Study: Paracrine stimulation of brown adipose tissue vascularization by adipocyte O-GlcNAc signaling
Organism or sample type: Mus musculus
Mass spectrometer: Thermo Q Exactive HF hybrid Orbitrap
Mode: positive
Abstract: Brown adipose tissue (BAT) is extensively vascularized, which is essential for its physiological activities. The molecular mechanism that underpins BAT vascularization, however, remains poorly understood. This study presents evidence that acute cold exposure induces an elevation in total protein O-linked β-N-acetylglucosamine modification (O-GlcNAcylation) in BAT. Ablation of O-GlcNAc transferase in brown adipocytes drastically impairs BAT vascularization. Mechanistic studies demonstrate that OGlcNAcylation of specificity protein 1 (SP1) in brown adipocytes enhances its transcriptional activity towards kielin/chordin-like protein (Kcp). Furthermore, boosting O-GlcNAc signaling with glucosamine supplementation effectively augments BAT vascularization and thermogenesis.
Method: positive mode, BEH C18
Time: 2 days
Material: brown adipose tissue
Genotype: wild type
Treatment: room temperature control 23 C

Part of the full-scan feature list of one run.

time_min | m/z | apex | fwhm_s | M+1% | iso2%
6.91 | 73.0649 | 3.6e6 | 4 | - | -
6.91 | 149.9721 | 4.3e5 | 130 | - | -
6.92 | 149.0235 | 1.1e6 | 2 | - | -
6.92 | 228.1959 | 7.9e5 | 3 | 13 | -
6.92 | 248.1646 | 6.4e5 | 2 | 17 | -
6.92 | 250.1777 | 3.8e5 | 3 | - | -
6.92 | 270.1464 | 3.1e5 | 4 | - | -
6.94 | 149.0235 | 3.3e6 | 2 | 8 | -
6.94 | 177.0548 | 2.7e6 | 2 | 10 | -
6.94 | 245.0784 | 2.5e6 | 3 | 13 | -
6.94 | 223.0966 | 1.7e6 | 3 | 12 | -
6.94 | 239.1251 | 4.1e5 | 3 | - | -
6.95 | 87.0805 | 2.4e6 | 40 | - | -
6.95 | 347.2214 | 4.7e5 | 3 | 20 | -
6.96 | 232.1907 | 3.4e6 | 3 | 13 | -
6.96 | 143.9591 | 1.8e6 | 12 | - | -
6.96 | 254.1726 | 1.6e6 | 3 | 12 | -
6.96 | 184.1698 | 5.8e5 | 2 | - | -
6.99 | 176.9847 | 6.3e5 | 291 | - | -
6.99 | 115.0367 | 3.9e5 | 95 | - | -
6.99 | 199.1330 | 3.3e5 | 2 | - | -
7.00 | 181.1225 | 4.3e5 | 4 | - | -
7.02 | 244.2271 | 5.9e5 | 4 | 13 | -
7.02 | 230.2115 | 4.4e5 | 4 | 15 | -
7.03 | 183.1171 | 5.5e5 | 3 | 18 | -
7.03 | 241.1199 | 5.4e5 | 3 | - | -
7.05 | 134.9966 | 9.8e5 | 23 | - | -
7.06 | 307.0963 | 5.6e5 | 4 | 19 | -
7.06 | 102.9704 | 4.8e5 | 280 | - | -
7.08 | 161.0123 | 1.7e6 | 40 | - | -
7.09 | 140.0684 | 3.9e5 | 117 | - | -
7.10 | 73.0649 | 3.6e6 | 7 | - | -
7.10 | 91.0391 | 1.8e6 | 31 | - | -
7.10 | 180.1360 | 1.1e6 | 3 | 11 | -
7.11 | 143.9591 | 2.1e6 | 7 | - | -
7.12 | 245.1148 | 3.6e6 | 3 | 14 | -
7.12 | 240.1595 | 2.4e6 | 3 | 13 | -
7.12 | 107.0493 | 6.8e5 | 3 | - | -
7.12 | 307.0851 | 5.1e5 | 3 | - | -
7.12 | 225.1487 | 4.2e5 | 3 | - | -
7.12 | 318.2789 | 4.1e5 | 3 | - | -
7.12 | 247.1304 | 3.7e5 | 3 | - | -
7.12 | 387.1801 | 3.1e5 | 3 | - | -
7.14 | 244.1907 | 4.7e6 | 4 | 14 | -
7.14 | 226.1803 | 4.2e6 | 4 | 13 | -
7.14 | 266.1726 | 2.1e6 | 4 | 14 | -
7.15 | 268.1542 | 4.5e5 | 4 | 11 | -
7.16 | 332.2209 | 9.0e5 | 3 | 21 | -
7.18 | 195.1018 | 7.1e5 | 3 | 12 | -
7.18 | 235.1304 | 6.7e5 | 4 | 12 | -
7.18 | 195.1382 | 6.4e5 | 4 | 15 | -
7.18 | 255.1592 | 5.2e5 | 3 | - | -
7.18 | 274.1834 | 3.0e5 | 2 | - | -
7.19 | 141.9588 | 4.2e6 | 16 | - | -
7.19 | 229.1411 | 2.9e6 | 40 | - | -
7.19 | 143.9591 | 2.1e6 | 3 | - | -
7.19 | 179.1068 | 7.9e5 | 2 | 21 | -
7.19 | 382.1542 | 5.8e5 | 3 | - | -
7.20 | 73.0649 | 4.4e6 | 2 | - | -
7.20 | 282.2038 | 3.8e6 | 4 | 14 | -
7.20 | 163.9767 | 3.0e6 | 3 | - | -
7.20 | 250.1777 | 2.7e6 | 4 | 14 | -
7.20 | 211.1694 | 4.8e5 | 4 | - | -
7.20 | 260.2583 | 4.8e5 | 2 | - | -
7.20 | 193.1589 | 4.4e5 | 4 | 13 | -
7.20 | 273.2536 | 4.0e5 | 4 | 16 | -
7.21 | 116.9860 | 4.3e6 | 5 | - | -
7.21 | 179.1068 | 1.3e6 | 2 | 12 | -
7.21 | 235.0965 | 4.9e5 | 4 | 14 | -
7.22 | 253.1070 | 9.6e5 | 4 | 15 | -
7.22 | 89.0598 | 6.5e5 | 325 | - | -
7.22 | 275.0889 | 6.0e5 | 4 | 12 | -
7.22 | 199.1307 | 1.5e6 | 3 | 10 | -
7.22 | 85.0649 | 4.5e5 | 3 | - | -
7.22 | 141.0887 | 4.3e5 | 3 | - | -
7.23 | 116.9860 | 4.1e6 | 7 | - | -
7.23 | 509.3529 | 6.4e5 | 3 | 31 | -
7.24 | 279.0931 | 1.1e6 | 4 | 18 | -
7.24 | 125.9864 | 6.6e5 | 20 | - | -
7.24 | 174.1279 | 5.4e5 | 4 | - | -
7.24 | 203.1068 | 4.2e5 | 4 | 15 | -
7.26 | 210.1490 | 2.0e6 | 3 | 12 | -
7.26 | 232.1308 | 7.9e5 | 3 | - | -
7.26 | 193.1225 | 6.6e5 | 3 | - | -
7.26 | 274.1834 | 3.4e5 | 3 | - | -
7.27 | 334.2365 | 3.7e5 | 3 | - | -
7.28 | 225.1486 | 1.4e6 | 3 | 12 | -
7.28 | 247.1304 | 3.8e5 | 3 | - | -
7.30 | 118.0864 | 2.3e6 | 117 | - | -
7.30 | 393.2858 | 6.3e5 | 3 | 22 | -
7.30 | 376.2593 | 6.3e5 | 3 | 22 | -
7.30 | 398.2412 | 4.1e5 | 3 | 18 | -
7.31 | 119.0191 | 8.6e5 | 217 | - | -
7.33 | 225.1962 | 1.5e6 | 3 | 14 | -
7.34 | 121.0648 | 2.5e6 | 2 | 16 | -
7.35 | 487.1051 | 1.1e6 | 3 | 27 | 65
7.35 | 240.1958 | 7.3e5 | 3 | - | -
7.35 | 295.2265 | 7.3e5 | 3 | 18 | -
7.35 | 91.0543 | 6.6e5 | 3 | - | -
7.35 | 238.0856 | 5.3e5 | 3 | - | -
7.35 | 462.2487 | 5.2e5 | 3 | 29 | -
7.35 | 353.2294 | 4.8e5 | 3 | - | -
7.35 | 229.0804 | 4.7e5 | 3 | - | -
7.35 | 227.1642 | 4.6e5 | 5 | - | -
7.35 | 348.2743 | 4.5e5 | 3 | - | -
7.35 | 455.1550 | 4.4e5 | 3 | - | -
7.35 | 285.1331 | 4.3e5 | 3 | - | -
7.35 | 119.0492 | 3.7e5 | 3 | - | -
7.35 | 413.6409 | 3.0e5 | 2 | - | -
7.36 | 105.0700 | 4.8e6 | 3 | 9 | -
7.36 | 790.3791 | 4.6e6 | 3 | 54 | 13
7.36 | 222.0725 | 4.0e6 | 3 | 22 | -
7.36 | 795.3345 | 3.2e6 | 3 | 51 | 12
7.36 | 425.1359 | 2.7e6 | 4 | 22 | 6
7.36 | 231.0778 | 2.0e6 | 3 | 25 | -
7.36 | 406.1534 | 1.9e6 | 2 | 52 | -
7.36 | 213.0673 | 1.8e6 | 3 | 23 | -
7.36 | 369.1694 | 1.2e6 | 3 | 21 | -
7.36 | 472.1181 | 9.4e5 | 3 | 29 | -
7.36 | 281.1018 | 8.9e5 | 3 | 20 | -
7.36 | 251.0934 | 8.8e5 | 3 | 27 | -
7.36 | 489.2274 | 8.3e5 | 2 | - | -
7.36 | 415.1396 | 8.0e5 | 2 | 52 | -
7.36 | 414.1394 | 7.0e5 | 2 | 44 | -
7.36 | 471.1328 | 6.2e5 | 3 | 25 | -
7.36 | 222.0536 | 6.1e5 | 3 | 25 | -
7.36 | 96.7935 | 5.9e5 | 3 | - | -
7.36 | 93.0700 | 5.1e5 | 3 | - | -
7.36 | 811.3089 | 5.1e5 | 3 | 46 | -
7.36 | 476.2645 | 4.9e5 | 4 | 34 | -
7.36 | 147.0653 | 4.2e5 | 3 | - | -
7.36 | 165.0759 | 4.1e5 | 3 | - | -
7.36 | 96.7945 | 4.0e5 | 3 | - | -
7.36 | 221.0535 | 3.8e5 | 3 | - | -
7.36 | 398.1647 | 3.7e5 | 2 | - | -
7.36 | 430.2222 | 3.6e5 | 3 | 22 | -
7.36 | 486.1084 | 3.6e5 | 3 | - | -
7.36 | 231.0589 | 3.2e5 | 3 | - | -
7.36 | 101.0501 | 3.2e5 | 3 | - | -
7.36 | 220.5550 | 3.1e5 | 3 | - | -
7.36 | 205.0786 | 3.1e5 | 3 | - | -
7.36 | 416.1369 | 3.0e5 | 2 | - | -
7.37 | 242.2115 | 3.3e6 | 3 | 16 | -
7.37 | 172.1697 | 3.8e5 | 3 | - | -
7.38 | 158.1541 | 1.3e6 | 3 | 11 | -
7.38 | 125.9864 | 9.2e5 | 8 | - | -
7.38 | 268.2634 | 5.3e5 | 2 | - | -
7.38 | 264.1933 | 5.2e5 | 3 | - | -
7.39 | 213.1487 | 3.6e5 | 8 | - | -
7.39 | 245.1747 | 3.5e5 | 3 | - | -
7.40 | 253.1409 | 4.0e5 | 4 | - | -
7.40 | 231.1591 | 3.0e5 | 3 | - | -
7.42 | 183.0806 | 5.8e5 | 4 | - | -
7.44 | 353.2296 | 6.9e5 | 5 | 17 | -
7.44 | 295.2266 | 6.1e5 | 5 | 18 | -
7.44 | 195.1382 | 4.9e5 | 5 | 13 | -
7.44 | 348.2742 | 4.9e5 | 4 | 22 | -
7.45 | 134.9966 | 9.8e5 | 5 | - | -
7.45 | 102.9703 | 4.4e5 | 5 | - | -
7.45 | 206.1541 | 3.3e5 | 3 | - | -
7.46 | 224.0634 | 4.7e5 | 16 | - | -
7.47 | 223.0638 | 3.0e6 | 16 | 6 | 10
7.47 | 263.0562 | 1.1e6 | 15 | 6 | 10
7.47 | 140.0684 | 4.1e5 | 8 | - | -
7.48 | 329.0049 | 3.7e5 | 4 | - | -
7.48 | 327.0078 | 3.7e5 | 4 | - | -
7.49 | 194.1178 | 3.2e5 | 12 | - | -
7.50 | 161.9698 | 9.2e5 | 135 | - | -
7.51 | 115.0367 | 3.8e5 | 9 | - | -
7.51 | 163.1119 | 3.0e5 | 4 | - | -
7.53 | 217.1226 | 4.4e5 | 4 | - | -
7.53 | 228.2689 | 3.1e5 | 4 | - | -
7.54 | 163.0393 | 3.2e6 | 4 | 9 | -
7.54 | 87.0805 | 2.8e6 | 20 | - | -
7.54 | 237.1125 | 2.1e6 | 2 | 11 | -
7.54 | 91.0391 | 2.0e6 | 137 | - | -
7.54 | 129.0304 | 4.3e5 | 206 | - | -
7.55 | 143.9592 | 2.7e6 | 21 | - | -
7.55 | 259.0945 | 2.2e6 | 3 | 18 | -
7.55 | 149.0237 | 1.6e6 | 4 | 10 | -
7.55 | 178.9851 | 4.8e5 | 252 | - | -
7.55 | 273.0255 | 4.6e5 | 2 | - | -
7.55 | 275.5311 | 3.8e5 | 2 | - | -
7.56 | 275.2727 | 1.8e6 | 3 | - | -
7.56 | 296.2561 | 1.5e6 | 3 | 23 | -
7.56 | 276.1992 | 6.4e5 | 3 | - | -
7.56 | 273.9652 | 4.3e5 | 2 | 57 | -
7.57 | 256.2640 | 6.3e5 | 3 | - | -
7.57 | 275.2685 | 5.5e5 | 3 | - | -
7.57 | 153.1278 | 5.4e5 | 3 | - | -
7.57 | 211.1310 | 5.1e5 | 3 | - | -
7.57 | 171.1384 | 3.8e5 | 3 | - | -
7.57 | 273.0212 | 3.5e5 | 2 | - | -
7.58 | 116.9861 | 4.8e6 | 13 | - | -
7.58 | 229.1411 | 4.1e6 | 44 | - | -
7.58 | 163.9768 | 2.4e6 | 27 | - | -
7.58 | 125.9865 | 1.2e6 | 12 | - | -
7.58 | 209.1541 | 5.4e5 | 3 | - | -
7.59 | 73.0649 | 4.4e6 | 11 | - | -
7.59 | 87.0806 | 2.8e6 | 12 | - | -
7.59 | 362.3268 | 1.1e6 | 2 | 21 | -
7.59 | 387.1806 | 7.9e5 | 3 | 22 | -
7.59 | 409.1626 | 4.1e5 | 5 | - | -
7.59 | 237.0794 | 3.8e5 | 19 | - | -
7.60 | 333.1673 | 2.8e6 | 3 | 18 | -
7.60 | 300.1992 | 1.4e6 | 2 | 14 | -
7.60 | 244.2637 | 4.8e5 | 3 | - | -
7.60 | 255.1229 | 3.3e5 | 3 | - | -
7.61 | 250.1187 | 2.1e6 | 3 | 13 | -
7.61 | 242.2117 | 3.4e5 | 5 | - | -
7.62 | 227.2007 | 1.7e6 | 3 | 14 | -
7.62 | 134.9966 | 9.0e5 | 6 | - | -
7.62 | 249.1825 | 7.4e5 | 3 | - | -
7.62 | 245.1747 | 6.1e5 | 4 | 10 | -
7.63 | 231.1591 | 1.1e6 | 4 | 12 | -
7.63 | 253.1410 | 9.8e5 | 4 | 14 | -
7.63 | 214.2531 | 5.9e5 | 3 | - | -
7.65 | 150.1126 | 2.0e6 | 59 | - | -
7.65 | 213.1487 | 7.8e5 | 5 | 12 | -
7.66 | 290.2687 | 3.4e6 | 3 | 17 | -
7.67 | 415.2113 | 2.5e6 | 3 | 25 | -
7.67 | 437.1932 | 1.5e6 | 3 | 25 | -
7.67 | 432.2379 | 1.1e6 | 3 | 23 | -
7.67 | 460.2693 | 6.2e5 | 3 | 27 | -
7.67 | 149.0962 | 4.8e5 | 4 | - | -
7.69 | 200.2374 | 3.6e6 | 4 | 14 | -
7.69 | 277.1796 | 6.0e5 | 3 | - | -
7.70 | 249.1095 | 3.5e5 | 3 | - | -
7.70 | 141.0911 | 3.3e5 | 4 | - | -
7.71 | 102.9703 | 4.3e5 | 4 | - | -
7.71 | 194.1177 | 3.3e5 | 16 | - | -
7.72 | 134.9965 | 9.5e5 | 6 | - | -
7.72 | 295.1901 | 3.1e5 | 3 | - | -
7.72 | 116.9860 | 4.9e6 | 12 | - | -
7.72 | 150.1126 | 2.2e6 | 5 | - | -
7.73 | 224.1646 | 9.8e5 | 3 | 16 | -
7.73 | 167.0702 | 7.9e5 | 2 | - | -
7.73 | 115.0367 | 4.5e5 | 18 | - | -
7.73 | 246.1464 | 4.0e5 | 2 | - | -
7.73 | 161.0598 | 3.4e5 | 3 | - | -
7.75 | 167.0704 | 2.1e6 | 2 | 12 | -
7.75 | 254.2114 | 1.1e6 | 3 | 13 | -
7.75 | 276.1931 | 5.5e5 | 3 | - | -
7.75 | 217.0836 | 3.5e5 | 3 | - | -
7.76 | 258.2064 | 4.8e5 | 4 | - | -
7.77 | 256.2271 | 2.9e5 | 5 | - | -
7.78 | 73.0649 | 3.9e6 | 4 | - | -
7.78 | 259.1303 | 5.6e5 | 3 | - | -
7.78 | 254.1751 | 5.4e5 | 3 | - | -
7.78 | 107.0492 | 5.1e5 | 4 | - | -
7.78 | 319.2265 | 3.3e5 | 3 | - | -
7.78 | 377.2296 | 3.2e5 | 3 | - | -
7.78 | 372.2742 | 3.0e5 | 3 | - | -
7.79 | 143.9591 | 2.8e6 | 4 | - | -
7.79 | 149.0598 | 7.6e5 | 3 | - | -
7.79 | 140.0683 | 4.0e5 | 16 | - | -
7.80 | 265.1796 | 4.0e6 | 3 | 16 | -
7.80 | 287.1615 | 1.4e6 | 3 | 14 | -
7.80 | 337.1044 | 6.0e5 | 3 | - | -
7.80 | 280.1880 | 3.8e5 | 5 | - | -
7.80 | 172.1697 | 3.7e5 | 4 | - | -
7.80 | 280.2244 | 3.1e5 | 3 | - | -
7.81 | 172.0945 | 3.4e5 | 17 | - | -
7.82 | 231.1591 | 8.1e5 | 4 | 13 | -
7.82 | 253.1409 | 6.1e5 | 4 | 13 | -
7.82 | 253.1798 | 3.3e5 | 4 | - | -
7.83 | 143.9591 | 2.7e6 | 6 | - | -
7.84 | 141.9587 | 5.0e6 | 10 | - | -
7.84 | 150.1126 | 2.2e6 | 15 | - | -
7.84 | 286.3102 | 4.1e5 | 3 | - | -
7.84 | 221.1173 | 4.0e5 | 3 | - | -
7.84 | 334.2349 | 3.0e5 | 14 | - | -
7.85 | 239.1617 | 9.0e5 | 4 | 13 | -
7.85 | 167.1044 | 8.4e5 | 3 | - | -
7.85 | 111.0805 | 8.1e5 | 3 | - | -
7.86 | 129.0911 | 3.6e6 | 3 | 8 | -
7.86 | 113.0962 | 1.9e6 | 3 | 9 | -
7.86 | 119.0852 | 9.7e5 | 2 | - | -
7.86 | 225.1461 | 8.8e5 | 3 | - | -
7.86 | 273.1089 | 6.0e5 | 2 | - | -
7.86 | 97.0649 | 5.6e5 | 3 | - | -
7.86 | 95.0856 | 4.9e5 | 3 | - | -
7.86 | 115.0755 | 3.7e5 | 3 | - | -
7.86 | 377.2296 | 3.5e5 | 3 | - | -
7.87 | 116.9860 | 4.8e6 | 6 | - | -
7.87 | 73.0649 | 4.8e6 | 6 | - | -
7.87 | 251.1278 | 8.5e5 | 3 | - | -
7.87 | 319.2265 | 5.0e5 | 3 | 31 | -
7.87 | 199.1695 | 4.9e5 | 4 | - | -
7.87 | 177.0548 | 4.5e5 | 3 | - | -
7.87 | 301.2161 | 3.6e5 | 3 | - | -
7.87 | 372.2742 | 3.1e5 | 3 | - | -
7.88 | 235.0692 | 1.0e6 | 3 | 23 | -
7.88 | 91.0543 | 6.1e5 | 3 | - | -
7.88 | 234.5707 | 6.0e5 | 3 | 18 | -
7.88 | 288.2896 | 4.1e5 | 3 | - | -
7.88 | 219.0942 | 4.0e5 | 3 | - | -
7.88 | 247.5962 | 3.8e5 | 3 | 34 | -
7.88 | 426.1962 | 3.3e5 | 2 | - | -
7.88 | 228.0995 | 3.1e5 | 3 | - | -
7.89 | 236.0882 | 4.6e6 | 3 | 25 | -
7.89 | 119.0857 | 4.3e6 | 3 | 10 | -
7.89 | 846.4417 | 3.4e6 | 3 | 48 | 15
7.89 | 281.1383 | 2.7e6 | 3 | 16 | -
7.89 | 851.3971 | 2.7e6 | 3 | 49 | 15
7.89 | 87.0805 | 2.6e6 | 15 | - | -
7.89 | 135.0806 | 2.2e6 | 3 | 10 | -
7.89 | 453.1675 | 2.0e6 | 4 | 27 | 7
7.89 | 227.0830 | 1.6e6 | 3 | 27 | -
7.89 | 434.1851 | 1.5e6 | 2 | 52 | -
7.89 | 245.0935 | 1.5e6 | 3 | 27 | -
7.89 | 265.1091 | 1.0e6 | 3 | 30 | -
7.89 | 236.0694 | 9.8e5 | 3 | 26 | -
7.89 | 531.2750 | 6.9e5 | 2 | - | -
7.89 | 490.2804 | 6.7e5 | 3 | 30 | -
7.89 | 443.1715 | 6.4e5 | 2 | 59 | -
7.89 | 515.1367 | 6.3e5 | 3 | 30 | 91
7.89 | 442.1711 | 5.7e5 | 2 | 62 | -
7.89 | 397.2009 | 5.6e5 | 3 | 23 | -
7.89 | 499.1645 | 5.5e5 | 3 | - | -
7.89 | 504.2961 | 5.4e5 | 4 | 38 | -
7.89 | 107.0856 | 5.1e5 | 3 | - | -
7.89 | 243.0960 | 5.0e5 | 3 | 35 | -
7.89 | 103.8013 | 5.0e5 | 3 | - | -
7.89 | 500.1498 | 4.9e5 | 3 | 30 | -
7.89 | 295.1175 | 4.8e5 | 3 | - | -
7.89 | 245.0746 | 4.4e5 | 2 | - | -
7.89 | 237.0671 | 4.1e5 | 3 | - | -
7.89 | 103.8024 | 3.7e5 | 3 | - | -
7.89 | 252.1013 | 3.6e5 | 2 | - | -
7.89 | 867.3714 | 3.6e5 | 2 | 49 | -
7.89 | 108.0579 | 3.1e5 | 3 | - | -
7.89 | 483.1868 | 3.0e5 | 2 | - | -
7.89 | 299.1489 | 3.0e5 | 3 | - | -
7.90 | 225.1487 | 2.3e6 | 3 | 15 | -
7.90 | 184.1699 | 1.0e6 | 3 | - | -
7.90 | 194.1518 | 7.9e5 | 3 | - | -
7.90 | 155.0704 | 7.8e5 | 3 | - | -
7.90 | 220.1698 | 3.5e5 | 3 | - | -
7.91 | 302.2147 | 1.5e6 | 3 | 16 | -
7.91 | 125.9864 | 1.4e6 | 20 | - | -
7.91 | 247.1305 | 6.6e5 | 3 | - | -
7.91 | 272.2220 | 3.6e5 | 3 | - | -
7.92 | 185.1538 | 5.3e5 | 3 | - | -
7.93 | 116.9860 | 4.6e6 | 4 | - | -
7.93 | 253.1409 | 3.8e5 | 4 | - | -
7.94 | 293.1746 | 1.4e6 | 3 | 17 | -
7.94 | 219.1745 | 1.2e6 | 3 | 16 | -
7.94 | 315.1565 | 5.3e5 | 3 | 17 | -
7.95 | 330.2637 | 3.5e5 | 4 | 19 | -
7.96 | 333.2633 | 1.2e6 | 2 | 21 | -
7.96 | 355.2452 | 9.4e5 | 2 | 20 | -
7.96 | 297.2422 | 5.5e5 | 3 | 19 | -
7.96 | 279.2317 | 4.8e5 | 4 | 19 | -
7.97 | 134.9966 | 9.4e5 | 16 | - | -
7.97 | 195.1018 | 4.1e5 | 11 | - | -
7.97 | 102.9704 | 4.1e5 | 25 | - | -
7.98 | 143.9591 | 2.5e6 | 5 | - | -
7.98 | 256.2271 | 6.9e5 | 5 | 16 | -
7.99 | 296.2194 | 4.6e6 | 4 | 16 | -
7.99 | 242.2115 | 6.9e5 | 4 | 14 | -
7.99 | 197.1538 | 5.7e5 | 4 | - | -
7.99 | 325.2007 | 5.2e5 | 3 | - | -
7.99 | 193.1589 | 3.9e5 | 4 | - | -
7.99 | 319.2953 | 3.9e5 | 4 | - | -
7.99 | 211.1694 | 3.8e5 | 5 | - | -
8.00 | 159.9694 | 1.2e6 | 100 | - | -
8.00 | 293.1138 | 3.0e5 | 4 | - | -
8.01 | 399.1226 | 4.1e5 | 4 | 32 | -
8.02 | 150.1127 | 2.4e6 | 6 | - | -
8.02 | 245.1748 | 2.0e6 | 4 | 14 | -
8.02 | 267.1566 | 1.5e6 | 3 | 12 | -
8.02 | 259.1903 | 9.0e5 | 4 | 14 | -
8.02 | 227.1643 | 7.5e5 | 4 | 15 | -
8.02 | 167.1432 | 3.4e5 | 4 | - | -
8.02 | 251.1643 | 3.4e5 | 3 | - | -
8.02 | 209.1538 | 3.3e5 | 4 | - | -
8.03 | 237.1460 | 3.9e5 | 3 | - | -
8.04 | 161.9697 | 9.6e5 | 100 | - | -
8.04 | 115.0367 | 4.0e5 | 13 | - | -
8.05 | 432.2382 | 1.0e6 | 5 | - | -
8.05 | 251.1253 | 7.7e5 | 2 | - | -
8.07 | 116.9860 | 4.7e6 | 9 | - | -
8.07 | 229.1411 | 4.0e6 | 5 | - | -
8.07 | 194.1178 | 3.0e5 | 6 | - | -
8.08 | 314.2689 | 3.8e5 | 5 | 18 | -
8.09 | 437.1936 | 4.2e6 | 6 | 25 | -
8.09 | 251.0705 | 2.7e6 | 3 | 17 | -
8.09 | 370.2013 | 2.2e6 | 4 | 24 | -
8.09 | 342.1700 | 1.9e6 | 3 | 23 | -
8.09 | 149.0964 | 1.9e6 | 3 | 12 | -
8.09 | 311.1278 | 9.8e5 | 4 | 19 | -
8.09 | 127.9795 | 9.3e5 | 150 | - | -
8.09 | 223.0756 | 7.3e5 | 3 | 14 | -
8.09 | 460.2697 | 6.7e5 | 6 | 28 | -
8.09 | 363.0994 | 5.0e5 | 3 | 23 | -
8.09 | 453.1677 | 4.7e5 | 5 | 26 | -
8.09 | 281.1384 | 3.7e5 | 3 | - | -
8.09 | 236.0884 | 3.5e5 | 3 | - | -
8.09 | 135.0806 | 3.4e5 | 3 | - | -
